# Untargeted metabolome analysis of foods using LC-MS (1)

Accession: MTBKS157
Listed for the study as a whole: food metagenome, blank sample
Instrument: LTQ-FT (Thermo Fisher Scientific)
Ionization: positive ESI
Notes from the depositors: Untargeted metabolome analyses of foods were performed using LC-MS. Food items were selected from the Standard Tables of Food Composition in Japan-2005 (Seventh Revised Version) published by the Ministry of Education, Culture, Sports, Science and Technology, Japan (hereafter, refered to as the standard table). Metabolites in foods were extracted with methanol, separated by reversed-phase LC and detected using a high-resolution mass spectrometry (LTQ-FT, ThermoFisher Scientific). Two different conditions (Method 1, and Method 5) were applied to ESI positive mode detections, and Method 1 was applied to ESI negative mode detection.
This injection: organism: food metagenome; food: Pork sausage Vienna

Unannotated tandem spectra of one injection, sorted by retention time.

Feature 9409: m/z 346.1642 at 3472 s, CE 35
**STRONG (above 40% of base peak)** 329.1908, 197.1066, 196.1796
**MEDIUM (10-40%)** 311.1280
**WEAK (below 10%)** 315.1379, 297.1819, 276.1467, 221.9744, 167.0370, 112.9187

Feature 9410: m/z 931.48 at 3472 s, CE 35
**STRONG (above 40% of base peak)** 913.6730, 913.0336, 898.6022, 890.3098, 855.2958, 851.0707
**MEDIUM (10-40%)** 891.2720, 837.3452, 764.5880, 601.4116, 593.3509, 537.8396, 354.8533
**WEAK (below 10%)** 701.3628

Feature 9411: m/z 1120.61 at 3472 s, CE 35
**STRONG (above 40% of base peak)** 1099.0826, 1008.9901, 968.6853
**MEDIUM (10-40%)** 1105.7698, 1102.1571, 945.3884, 856.8907
**WEAK (below 10%)** 990.3887, 874.4441

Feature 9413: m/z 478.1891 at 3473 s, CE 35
**STRONG (above 40% of base peak)** 357.0923
**MEDIUM (10-40%)** 460.2212, 193.1155
**WEAK (below 10%)** 284.1499

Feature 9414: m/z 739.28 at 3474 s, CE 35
**STRONG (above 40% of base peak)** 432.2787
**MEDIUM (10-40%)** 721.5304, 697.7933, 641.4554, 602.7088, 404.3609, 386.3824, 376.2203
**WEAK (below 10%)** 720.5848, 707.1185, 655.3932, 617.2141, 560.3817, 414.3511

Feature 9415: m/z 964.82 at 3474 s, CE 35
**STRONG (above 40% of base peak)** 946.7459, 893.1266, 890.4035, 889.3712, 851.0637, 840.8185, 813.5775
**MEDIUM (10-40%)** 960.7935, 894.2280, 735.3631, 661.1689, 588.3788, 522.6259, 504.8458

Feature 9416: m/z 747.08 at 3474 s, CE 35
**STRONG (above 40% of base peak)** 729.0046, 728.2486, 718.9055, 710.8974, 673.8180, 649.1602, 612.2598, 584.3726
**MEDIUM (10-40%)** 666.2621, 599.6194, 586.4621, 558.0736, 532.5483, 474.0622

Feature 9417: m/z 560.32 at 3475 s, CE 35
**STRONG (above 40% of base peak)** 543.0600, 541.8134, 534.2755
**MEDIUM (10-40%)** 510.2332, 493.5067, 480.5129, 475.3893, 470.9362, 428.1205, 393.3145, 384.1273, 308.3317, 286.0627, 257.7310

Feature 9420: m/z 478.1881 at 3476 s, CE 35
**STRONG (above 40% of base peak)** 358.0858, 357.0449
**MEDIUM (10-40%)** 462.2176, 461.3374, 452.2588, 414.0106, 194.0465, 193.1273
**WEAK (below 10%)** 451.4826, 443.1426, 358.9532, 285.2425, 232.1863, 164.1176

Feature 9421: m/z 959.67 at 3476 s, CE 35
**STRONG (above 40% of base peak)** 941.6334, 922.6687, 921.6005, 879.1139, 827.7161, 817.8148, 813.5425, 647.6909, 425.1791
**MEDIUM (10-40%)** 794.6374, 691.1920, 620.2850, 561.0679, 378.1146

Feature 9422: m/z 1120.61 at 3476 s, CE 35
**STRONG (above 40% of base peak)** 989.8721, 687.1376, 666.0109, 658.2457, 593.3591

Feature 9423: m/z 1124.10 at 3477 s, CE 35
**STRONG (above 40% of base peak)** 1124.1083, 1047.7900, 992.7322, 890.0214, 849.1077, 778.4152, 735.3027, 716.4733, 542.8080
**MEDIUM (10-40%)** 1106.5553, 1020.0542, 815.0037, 654.5626, 548.1009

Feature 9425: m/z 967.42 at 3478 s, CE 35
**STRONG (above 40% of base peak)** 952.6309, 949.9532, 943.4290, 914.8246, 845.2231
**MEDIUM (10-40%)** 962.2114, 949.0884, 940.1274, 928.9376, 821.2194, 766.7148, 746.9898, 616.4182
**WEAK (below 10%)** 838.3342

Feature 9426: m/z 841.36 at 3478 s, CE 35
**STRONG (above 40% of base peak)** 769.3855, 712.2657, 534.4415
**MEDIUM (10-40%)** 823.2296, 794.6622, 462.3430, 308.1488
**WEAK (below 10%)** 825.9833, 812.8477, 766.4960, 764.7205, 516.3352, 472.1884, 353.1540

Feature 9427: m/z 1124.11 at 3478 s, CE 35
**STRONG (above 40% of base peak)** 1103.9146, 1082.9355, 1060.4812
**MEDIUM (10-40%)** 1102.7332, 786.3990

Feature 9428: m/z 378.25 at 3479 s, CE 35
**STRONG (above 40% of base peak)** 360.2689, 343.0350
**MEDIUM (10-40%)** 361.1682, 342.2815, 333.3002, 332.1524, 275.1855, 230.9875
**WEAK (below 10%)** 354.7462, 310.9650, 273.3406, 170.9976, 162.0704, 141.0683

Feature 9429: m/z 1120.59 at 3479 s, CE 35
**STRONG (above 40% of base peak)** 1015.7645, 961.7267, 906.0244
**MEDIUM (10-40%)** 1084.2043, 990.2468, 922.4015, 877.9745, 845.3093, 687.0879, 595.0171, 386.0052
**WEAK (below 10%)** 1021.7207, 728.6380, 498.0652

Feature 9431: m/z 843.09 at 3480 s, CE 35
**STRONG (above 40% of base peak)** 770.4842, 713.3167, 535.3522, 463.5110
**MEDIUM (10-40%)** 824.5589, 811.2191, 798.4339, 771.7938, 767.3593, 714.3333, 534.4182, 504.3123, 462.2966, 308.1022

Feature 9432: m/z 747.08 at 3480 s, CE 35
**STRONG (above 40% of base peak)** 728.9886
**MEDIUM (10-40%)** 734.9006, 714.5679, 702.4425, 698.2933, 692.1735, 673.4355, 671.4554, 626.3830, 567.4203, 557.7895, 477.4611, 459.4867, 266.2326

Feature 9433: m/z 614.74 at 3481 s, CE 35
**STRONG (above 40% of base peak)** 601.9493, 596.4913, 555.6121, 492.2142
**MEDIUM (10-40%)** 604.9283, 599.6195, 597.4907, 583.4271, 579.2750, 530.1465, 493.6012, 475.0635, 408.1227, 394.2520

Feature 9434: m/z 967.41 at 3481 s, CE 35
**STRONG (above 40% of base peak)** 950.1314, 940.6333, 885.4677
**MEDIUM (10-40%)** 931.5261, 828.6028, 740.2070, 615.1747, 542.9031
**WEAK (below 10%)** 948.5154, 800.2162, 795.1813, 729.4245, 697.0430, 649.2220

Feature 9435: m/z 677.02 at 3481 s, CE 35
**STRONG (above 40% of base peak)** 658.5220, 644.7399, 641.2288, 630.0265, 477.2366, 461.3039
**MEDIUM (10-40%)** 667.4651, 644.0954, 612.1592, 609.4245, 596.7488, 587.1658, 478.2065, 325.2652

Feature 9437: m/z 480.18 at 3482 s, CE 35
**STRONG (above 40% of base peak)** 462.3712
**MEDIUM (10-40%)** 452.3115
**WEAK (below 10%)** 463.4469, 449.3746, 448.2877, 444.4951, 297.1930, 287.2968, 285.0073

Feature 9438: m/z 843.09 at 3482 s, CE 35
**STRONG (above 40% of base peak)** 770.4297, 713.4077, 535.3369, 463.2349
**MEDIUM (10-40%)** 771.2769, 767.5336, 749.4234, 731.4323, 714.4772, 711.8671, 695.4713, 675.3222, 534.6285, 308.3051

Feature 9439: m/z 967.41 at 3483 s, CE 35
**STRONG (above 40% of base peak)** 958.6924, 950.5381, 932.3006, 547.1324, 347.2225
**MEDIUM (10-40%)** 948.8611, 947.1672, 930.7742, 831.3359, 342.0566
**WEAK (below 10%)** 912.2399

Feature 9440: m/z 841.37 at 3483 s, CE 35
**STRONG (above 40% of base peak)** 769.2544, 712.4308, 534.2776, 462.4830
**MEDIUM (10-40%)** 823.5581, 728.5935, 645.1289, 550.0817, 308.1617
**WEAK (below 10%)** 826.8628, 766.2919, 717.6194, 516.3773, 377.2771

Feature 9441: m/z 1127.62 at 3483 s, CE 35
**STRONG (above 40% of base peak)** 379.5364

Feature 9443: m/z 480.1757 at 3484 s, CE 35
**STRONG (above 40% of base peak)** 462.2984
**MEDIUM (10-40%)** 452.2197
**WEAK (below 10%)** 463.4654, 448.2757, 297.1658

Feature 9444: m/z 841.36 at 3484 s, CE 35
**STRONG (above 40% of base peak)** 769.3703, 712.4932, 534.4543, 462.4568
**MEDIUM (10-40%)** 791.9752, 766.4714, 640.4230, 308.1074
**WEAK (below 10%)** 800.0572, 695.5677, 694.3049, 575.5223, 533.8328, 490.4290

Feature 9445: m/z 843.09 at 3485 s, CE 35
**STRONG (above 40% of base peak)** 770.3856, 713.2888
**MEDIUM (10-40%)** 824.0407, 771.3870, 724.6429, 677.6011, 662.4078, 600.9030, 536.7093, 535.3272, 534.3713, 463.4100
**WEAK (below 10%)** 714.3530, 308.1561

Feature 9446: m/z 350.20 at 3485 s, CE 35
**STRONG (above 40% of base peak)** 332.1494
**WEAK (below 10%)** 333.1498, 296.0705

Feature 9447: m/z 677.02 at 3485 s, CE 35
**STRONG (above 40% of base peak)** 659.4990, 658.6487, 645.4045, 644.3414, 641.2686, 630.4529, 589.9145, 581.3984, 563.1096, 517.3431, 461.5564
**MEDIUM (10-40%)** 492.8241, 367.0193, 346.8959

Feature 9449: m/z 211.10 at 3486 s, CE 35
**STRONG (above 40% of base peak)** 193.1214, 155.0491
**MEDIUM (10-40%)** 202.1644, 183.0265, 174.9376, 165.0351, 153.1297, 137.0665, 133.8212
**WEAK (below 10%)** 164.0029, 135.1538, 129.1589, 127.0505, 125.0436

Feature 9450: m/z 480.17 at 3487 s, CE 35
**STRONG (above 40% of base peak)** 462.2716
**MEDIUM (10-40%)** 452.3051
**WEAK (below 10%)** 463.2061, 448.3031, 444.3996, 436.4096, 434.1570, 357.2133, 297.2264

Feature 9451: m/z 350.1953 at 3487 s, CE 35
**STRONG (above 40% of base peak)** 332.2649

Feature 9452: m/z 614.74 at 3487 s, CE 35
**STRONG (above 40% of base peak)** 596.5579, 580.4976, 578.2358, 478.2834
**MEDIUM (10-40%)** 597.2043, 585.4944, 582.2559, 579.3375, 530.2136, 500.9559, 395.4078, 367.2961, 311.2657, 244.2408

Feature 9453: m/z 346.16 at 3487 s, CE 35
**STRONG (above 40% of base peak)** 328.1598, 196.0396
**MEDIUM (10-40%)** 329.2256
**WEAK (below 10%)** 340.8366, 327.3251, 322.8535, 315.2292, 314.0986, 311.2450, 304.9039, 300.3043, 296.9219, 283.1671, 269.1484

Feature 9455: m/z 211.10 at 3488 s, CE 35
**STRONG (above 40% of base peak)** 193.0643, 155.1341
**MEDIUM (10-40%)** 183.0666, 178.1237, 175.1978
**WEAK (below 10%)** 164.9026, 163.1234, 153.0039, 150.8445, 136.9828, 110.8904

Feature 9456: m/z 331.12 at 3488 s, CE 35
**STRONG (above 40% of base peak)** 313.1463, 299.1628, 287.1926, 271.1970, 253.0494
**MEDIUM (10-40%)** 303.3543, 285.2367, 284.2500, 281.0591, 243.1799, 238.1146, 225.1795, 211.1068, 183.1158

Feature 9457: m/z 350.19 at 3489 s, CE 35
**STRONG (above 40% of base peak)** 332.2466

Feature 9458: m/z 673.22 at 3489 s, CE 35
**STRONG (above 40% of base peak)** 655.5318, 654.2198, 642.2064, 641.3712, 628.3943, 609.1691, 601.5431, 588.2896, 582.0562, 532.2131, 462.9715, 281.0883
**MEDIUM (10-40%)** 613.6211, 544.1030

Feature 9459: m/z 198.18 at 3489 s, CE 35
**STRONG (above 40% of base peak)** 181.1002, 179.9723, 163.2016, 120.9613, 110.9473, 107.0037, 99.9660, 96.9036, 94.9500, 82.8718, 80.9276, 68.9901
**MEDIUM (10-40%)** 135.0112, 66.8856

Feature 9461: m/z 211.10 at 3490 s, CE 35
**STRONG (above 40% of base peak)** 193.1176, 155.0395
**MEDIUM (10-40%)** 175.1332
**WEAK (below 10%)** 183.2184, 178.1298, 164.8535, 151.1731, 136.9503

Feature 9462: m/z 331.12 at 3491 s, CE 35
**STRONG (above 40% of base peak)** 313.1662, 299.1664, 287.1485, 271.1833, 253.0855, 238.1272, 225.0673
**MEDIUM (10-40%)** 303.2258, 285.2001, 284.1840, 281.1311, 235.1674, 221.1935, 211.0478

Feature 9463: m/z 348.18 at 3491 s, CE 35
**STRONG (above 40% of base peak)** 330.2397

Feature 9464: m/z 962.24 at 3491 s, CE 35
**STRONG (above 40% of base peak)** 789.4699, 781.2501, 770.5638, 265.9638
**MEDIUM (10-40%)** 931.1814, 930.1122, 924.2308, 898.0306, 888.0269, 862.2371, 792.1207, 397.4682
**WEAK (below 10%)** 817.6970, 794.1094

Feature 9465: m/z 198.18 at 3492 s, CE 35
**STRONG (above 40% of base peak)** 180.1620, 114.0113, 107.0371, 99.8850, 97.0060, 95.0565, 81.0458
**MEDIUM (10-40%)** 156.9788, 152.0516, 127.9562, 124.9424, 121.0540, 111.1425, 93.0067

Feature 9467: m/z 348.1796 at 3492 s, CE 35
**STRONG (above 40% of base peak)** 330.2258
**WEAK (below 10%)** 316.3450

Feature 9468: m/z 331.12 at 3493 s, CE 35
**STRONG (above 40% of base peak)** 313.0754, 299.1500, 287.1797, 281.2072, 271.1400, 253.0764, 238.0211, 225.0929, 211.1276
**MEDIUM (10-40%)** 303.2319, 285.2025, 284.0314, 243.1807, 193.1974

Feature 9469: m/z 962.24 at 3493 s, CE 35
**STRONG (above 40% of base peak)** 826.5172, 740.5529, 492.0339
**MEDIUM (10-40%)** 934.9026, 930.2559, 897.7490, 891.1857, 775.1740, 771.2590, 754.5942, 722.3962, 506.5190, 478.3100, 420.2114

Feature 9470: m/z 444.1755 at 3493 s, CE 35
**STRONG (above 40% of base peak)** 385.1906, 331.1569
**MEDIUM (10-40%)** 435.7826, 435.0207, 426.3185, 355.1828
**WEAK (below 10%)** 425.6922, 408.2237, 400.1228, 393.4333, 381.0905, 299.2572, 261.1863, 199.2202

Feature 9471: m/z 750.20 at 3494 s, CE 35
**STRONG (above 40% of base peak)** 732.1906, 723.4490, 668.3906
**MEDIUM (10-40%)** 733.6239, 718.3641, 705.3065, 697.9488, 660.0279, 636.6481, 603.6230, 583.7803, 581.6645, 565.9663, 222.8518

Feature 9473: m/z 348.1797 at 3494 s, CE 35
**STRONG (above 40% of base peak)** 330.2534

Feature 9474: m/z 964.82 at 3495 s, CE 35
**STRONG (above 40% of base peak)** 875.0945, 757.3845
**MEDIUM (10-40%)** 946.8089, 937.0178, 932.5828, 926.2915, 920.4400, 897.7347, 882.2536, 872.8254, 715.2119, 608.1412
**WEAK (below 10%)** 893.5104, 769.0781

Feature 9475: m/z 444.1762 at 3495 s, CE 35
**STRONG (above 40% of base peak)** 426.2746, 385.0477, 331.1729
**MEDIUM (10-40%)** 427.3387, 201.0522, 179.1012, 148.0838
**WEAK (below 10%)** 413.2533, 408.2384, 374.1229, 353.4306, 318.0485, 298.9231, 276.3397

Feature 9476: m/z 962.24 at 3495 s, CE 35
**STRONG (above 40% of base peak)** 943.4092, 938.8872
**MEDIUM (10-40%)** 938.0322, 933.5771, 928.3059, 918.5049, 886.3499, 854.4763, 799.5103, 798.8098, 795.3896, 786.8124, 642.2353, 576.3502

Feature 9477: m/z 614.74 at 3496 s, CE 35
**STRONG (above 40% of base peak)** 597.3295, 596.5424, 586.2845, 554.4312, 478.1972
**MEDIUM (10-40%)** 592.7349, 579.2485, 560.8422, 541.1115, 524.4786, 522.7764, 483.0721, 466.9743, 328.4051

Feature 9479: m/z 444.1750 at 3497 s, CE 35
**STRONG (above 40% of base peak)** 385.2984, 331.2602
**MEDIUM (10-40%)** 435.7212, 427.0734, 425.8780, 408.3120, 395.0414, 383.9447, 380.4266, 324.9244, 324.0651, 282.1841, 210.9906
**WEAK (below 10%)** 398.1758

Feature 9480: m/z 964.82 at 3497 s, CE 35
**STRONG (above 40% of base peak)** 920.5480, 867.2252, 859.3088, 851.2705, 848.3363, 774.7547, 541.6996
**MEDIUM (10-40%)** 946.7180, 893.1299, 840.0065, 782.6562, 726.2451, 696.4901, 625.5367

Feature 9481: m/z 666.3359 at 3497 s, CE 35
**STRONG (above 40% of base peak)** 310.3580
**MEDIUM (10-40%)** 648.4473, 621.5165, 386.3918, 212.9180
**WEAK (below 10%)** 647.4720, 573.4692, 553.3434, 373.0156

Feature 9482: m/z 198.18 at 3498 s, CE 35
**STRONG (above 40% of base peak)** 180.0738, 96.9647
**MEDIUM (10-40%)** 181.1329, 156.8333, 153.9786, 121.1086, 114.0561, 108.9788, 107.0031, 94.8564, 86.0828, 82.9582, 78.9734, 68.9195

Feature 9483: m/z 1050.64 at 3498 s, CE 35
**STRONG (above 40% of base peak)** 953.5026, 794.1888, 736.5364, 604.1985
**MEDIUM (10-40%)** 577.5863, 330.2050

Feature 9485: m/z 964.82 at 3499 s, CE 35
**STRONG (above 40% of base peak)** 903.9322, 850.5504, 833.2809, 770.0916
**MEDIUM (10-40%)** 948.6621, 946.5239, 817.9368, 647.5790

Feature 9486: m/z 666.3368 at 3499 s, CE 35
**STRONG (above 40% of base peak)** 310.2790
**WEAK (below 10%)** 499.3040, 470.3983, 213.0087

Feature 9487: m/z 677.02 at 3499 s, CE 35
**STRONG (above 40% of base peak)** 667.4222, 656.9420, 654.6955, 479.5817
**MEDIUM (10-40%)** 644.4438, 636.2015, 603.3651, 576.3548, 535.2899, 523.3480, 478.2135, 460.5045, 447.4448, 432.9808

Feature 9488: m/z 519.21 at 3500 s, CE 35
**STRONG (above 40% of base peak)** 500.5972, 473.1851, 355.3243, 346.1002
**MEDIUM (10-40%)** 503.6991, 502.0443, 483.0043, 469.2708, 466.0443, 445.3344, 404.8871, 367.4219, 298.3553, 256.9378

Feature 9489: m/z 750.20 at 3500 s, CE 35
**STRONG (above 40% of base peak)** 725.5740, 718.1973, 716.9480, 705.2151, 690.8568, 652.6431
**MEDIUM (10-40%)** 733.5833, 731.2473, 703.6777, 644.2796, 628.3653, 598.2208, 461.1978, 395.4269

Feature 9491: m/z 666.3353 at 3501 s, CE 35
**STRONG (above 40% of base peak)** 310.2554
**MEDIUM (10-40%)** 573.6153
**WEAK (below 10%)** 628.0478, 213.1008

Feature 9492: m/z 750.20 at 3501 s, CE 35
**STRONG (above 40% of base peak)** 732.4645, 731.4760, 717.5153
**MEDIUM (10-40%)** 735.3707, 664.9706, 630.0788, 587.1308, 574.5480, 533.2882, 435.5029, 434.0990, 432.2015, 418.3099, 385.3926

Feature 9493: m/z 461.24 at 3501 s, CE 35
**STRONG (above 40% of base peak)** 348.1208
**MEDIUM (10-40%)** 330.3491
**WEAK (below 10%)** 443.1317

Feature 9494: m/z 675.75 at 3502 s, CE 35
**STRONG (above 40% of base peak)** 478.4300
**MEDIUM (10-40%)** 657.3267, 640.2326, 639.3464, 606.2465, 479.5565, 460.2653, 446.2894, 391.4772
**WEAK (below 10%)** 633.1844, 625.1786, 603.3076, 473.0424, 449.1901

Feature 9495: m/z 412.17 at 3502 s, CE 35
**STRONG (above 40% of base peak)** 390.3868
**MEDIUM (10-40%)** 394.4616, 393.3816, 376.4501, 340.2632, 287.1757
**WEAK (below 10%)** 403.9225, 403.1082, 389.1205, 377.2263, 375.0917, 353.3384, 341.0438, 288.3082

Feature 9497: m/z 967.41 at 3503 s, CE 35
**STRONG (above 40% of base peak)** 954.6363
**MEDIUM (10-40%)** 949.6616, 920.7745, 882.3128, 854.3309, 537.3754
**WEAK (below 10%)** 931.2045, 894.6215, 878.0753, 875.5294, 857.4783, 639.7686, 629.8287, 551.0988

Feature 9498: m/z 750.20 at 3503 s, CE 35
**STRONG (above 40% of base peak)** 732.1440, 706.4634, 700.2619, 661.4797, 608.5679, 314.1889
**MEDIUM (10-40%)** 717.0548, 650.5842, 649.2828, 617.3427, 477.7141, 310.2567
**WEAK (below 10%)** 711.9971, 493.1802

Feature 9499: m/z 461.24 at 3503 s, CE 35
**STRONG (above 40% of base peak)** 348.1917
**MEDIUM (10-40%)** 330.3475
**WEAK (below 10%)** 444.2996, 443.1190, 425.1385, 417.4519, 415.3628

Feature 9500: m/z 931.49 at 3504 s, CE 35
**STRONG (above 40% of base peak)** 913.2766, 887.3771, 679.6180
**MEDIUM (10-40%)** 845.3814

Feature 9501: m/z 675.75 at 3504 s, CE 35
**STRONG (above 40% of base peak)** 658.5351, 478.3878
**MEDIUM (10-40%)** 666.0602, 657.4341, 643.2128, 612.9385, 539.4627, 536.9626, 533.8735, 485.0991, 481.0503, 480.0187
**WEAK (below 10%)** 603.1671, 394.9626

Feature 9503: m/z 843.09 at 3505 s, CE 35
**STRONG (above 40% of base peak)** 806.7289, 785.5768, 713.3314, 688.3109, 491.1632
**MEDIUM (10-40%)** 824.5452, 795.4180, 771.2068, 712.4167, 676.8591, 651.1457, 509.3033, 414.1946, 302.2131

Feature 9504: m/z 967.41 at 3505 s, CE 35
**STRONG (above 40% of base peak)** 951.9410, 763.9951, 340.3444
**MEDIUM (10-40%)** 949.3196, 624.2723, 618.4736

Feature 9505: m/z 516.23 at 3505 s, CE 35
**STRONG (above 40% of base peak)** 498.2288, 403.2029
**MEDIUM (10-40%)** 500.8738, 499.1075, 493.8997, 480.2996, 466.3702, 455.3246, 424.6979, 421.3987, 402.2103, 397.3758, 368.3018, 283.2720

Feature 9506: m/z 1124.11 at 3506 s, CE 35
**STRONG (above 40% of base peak)** 1091.1671, 1087.9897, 993.4329, 939.8038, 836.0956, 779.1870, 749.2958, 663.7914
**MEDIUM (10-40%)** 1091.9750, 992.1387

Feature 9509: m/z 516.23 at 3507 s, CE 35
**STRONG (above 40% of base peak)** 499.1055, 498.1801, 457.1463, 428.1022, 403.0957, 329.1399
**MEDIUM (10-40%)** 502.3652, 451.8353, 447.4018, 431.2333, 371.1730, 368.4056, 333.2828, 282.2213

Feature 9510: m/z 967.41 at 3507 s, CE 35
**STRONG (above 40% of base peak)** 949.3409, 935.5953, 932.6290, 749.4088
**MEDIUM (10-40%)** 938.4108, 928.5402, 822.0009, 669.5012, 658.0921, 518.9921

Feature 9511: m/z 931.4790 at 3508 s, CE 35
**STRONG (above 40% of base peak)** 912.6397, 710.3348
**MEDIUM (10-40%)** 913.2637, 887.7090, 872.0064, 850.5794, 671.3830, 635.5043, 342.0066
**WEAK (below 10%)** 432.3372

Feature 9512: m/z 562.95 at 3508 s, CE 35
**STRONG (above 40% of base peak)** 544.4473, 527.2857, 464.1234
**MEDIUM (10-40%)** 554.4646, 553.5627, 545.6494, 532.3660, 481.9343, 463.1641, 460.4209, 417.0532, 415.2590, 387.3379, 385.0353

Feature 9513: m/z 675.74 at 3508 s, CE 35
**STRONG (above 40% of base peak)** 478.4487
**MEDIUM (10-40%)** 658.2706, 656.5085, 644.0115, 643.3724, 586.5903, 460.3729, 446.2917, 417.4423, 343.1661
**WEAK (below 10%)** 657.3648, 605.5247, 532.4059, 496.5613

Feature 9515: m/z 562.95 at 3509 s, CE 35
**STRONG (above 40% of base peak)** 505.7568, 475.3918, 385.1313
**MEDIUM (10-40%)** 545.0767, 527.1202, 519.2008, 485.2988, 416.9035, 409.2067
**WEAK (below 10%)** 513.3142, 361.2836

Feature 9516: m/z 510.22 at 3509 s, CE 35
**STRONG (above 40% of base peak)** 333.2181
**MEDIUM (10-40%)** 492.3552, 480.3881, 478.2275, 178.1557
**WEAK (below 10%)** 495.7249, 485.1532, 482.4141, 468.4037, 466.9274, 462.2545, 395.9678, 359.1580, 254.8933

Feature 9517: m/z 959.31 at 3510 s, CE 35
**STRONG (above 40% of base peak)** 737.4277
**MEDIUM (10-40%)** 809.2747, 785.5020, 784.3773, 783.3851, 781.4031
**WEAK (below 10%)** 941.4472, 922.6085, 905.3547, 755.5480, 727.2051, 711.5384, 633.2649, 588.9268

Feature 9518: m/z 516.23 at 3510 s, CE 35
**STRONG (above 40% of base peak)** 498.3134, 497.5735, 403.2172
**MEDIUM (10-40%)** 501.9329, 486.2678, 460.3622, 453.7403, 440.1575, 381.2062, 376.2849, 374.0284, 367.3765, 347.2030, 184.2126

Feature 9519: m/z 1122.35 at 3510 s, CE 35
**STRONG (above 40% of base peak)** 1053.8494, 989.9785, 890.2300
**MEDIUM (10-40%)** 930.7866, 878.2522, 777.6776
**WEAK (below 10%)** 1064.7201, 1062.4067, 992.7775, 991.2295, 891.1698, 707.7669, 566.2590, 455.2154
